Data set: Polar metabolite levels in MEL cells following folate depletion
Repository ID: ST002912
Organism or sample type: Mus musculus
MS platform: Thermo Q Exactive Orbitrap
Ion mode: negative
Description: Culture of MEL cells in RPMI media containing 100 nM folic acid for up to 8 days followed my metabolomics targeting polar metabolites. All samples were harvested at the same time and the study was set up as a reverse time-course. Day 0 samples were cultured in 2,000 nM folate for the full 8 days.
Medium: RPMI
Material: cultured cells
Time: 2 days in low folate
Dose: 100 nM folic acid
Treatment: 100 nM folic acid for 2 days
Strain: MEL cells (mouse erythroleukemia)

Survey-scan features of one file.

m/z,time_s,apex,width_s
909.556,96,4.6e5,13
810.538,96,4.1e5,14
817.509,96,3.2e5,9
416.762,96,3.1e5,7
771.525,96,2.9e5,11
843.526,96,2.8e5,9
907.541,96,2.5e5,11
743.492,96,1.8e5,10
717.477,96,1.8e5,10
390.747,96,1.7e5,10
404.762,96,1.7e5,9
797.540,96,1.6e5,12
769.509,96,1.5e5,10
417.770,96,1.5e5,9
856.517,96,1.4e5,11
416.256,96,1.3e5,6
880.520,96,1.3e5,9
845.540,96,1.3e5,10
567.358,96,1.1e5,7
566.351,96,1.1e5,6
435.235,96,1.0e5,11
831.507,96,1.0e5,10
691.461,96,9.4e4,9
91.061,96,8.7e4,7
847.552,96,8.3e4,10
830.504,96,7.9e4,9
805.507,96,7.6e4,7
871.541,96,6.4e4,9
91.059,96,6.2e4,7
878.506,96,5.4e4,6
462.258,97,4.4e5,11
449.250,97,3.9e5,10
881.526,97,3.8e5,13
403.754,97,3.2e5,9
448.243,97,2.6e5,10
379.755,97,2.3e5,11
461.251,97,2.2e5,9
391.755,97,1.8e5,7
365.739,97,1.8e5,9
423.754,97,1.7e5,7
378.746,97,1.7e5,9
392.762,97,1.7e5,9
488.759,97,1.6e5,14
480.761,97,1.6e5,11
402.747,97,1.5e5,9
415.754,97,1.4e5,9
855.510,97,1.2e5,13
501.767,97,9.1e4,10
493.769,97,8.5e4,6
473.284,97,8.3e4,7
782.505,98,5.7e5,11
833.524,98,5.6e5,13
313.079,98,5.4e5,13
859.541,98,4.6e5,13
857.526,98,4.5e5,11
784.520,98,4.2e5,13
719.493,98,3.9e5,11
945.363,98,3.8e5,9
393.375,98,1.7e5,10
812.552,98,1.7e5,16
780.489,98,1.4e5,10
854.599,98,1.3e5,16
314.079,98,1.3e5,9
337.206,98,1.0e5,21
508.475,98,1.0e5,13
901.551,98,7.4e4,10
297.048,98,6.8e4,23
487.751,98,6.7e4,11
735.487,98,6.7e4,9
83.061,98,6.0e4,7
903.567,98,5.7e4,6
421.228,98,5.7e4,7
83.059,98,4.2e4,6
367.360,100,5.7e5,11
760.522,100,5.3e5,16
758.505,100,4.6e5,13
339.328,100,4.6e5,11
842.563,100,4.1e5,13
868.578,100,4.1e5,14
786.536,100,3.6e5,14
816.546,100,3.6e5,13
866.562,100,3.4e5,11
911.571,100,3.2e5,13
870.594,100,2.4e5,13
273.128,100,2.2e5,11
534.490,100,2.1e5,11
830.597,100,2.0e5,16
337.312,100,2.0e5,11
894.592,100,2.0e5,11
714.513,100,1.9e5,14
811.542,100,1.8e5,13
363.328,100,1.6e5,10
645.454,100,1.5e5,19
689.479,100,1.5e5,13
828.582,100,1.4e5,13
353.344,100,1.3e5,13
688.498,100,1.1e5,20
397.228,100,1.1e5,16
166.041,100,9.1e4,9
499.381,100,8.9e4,6
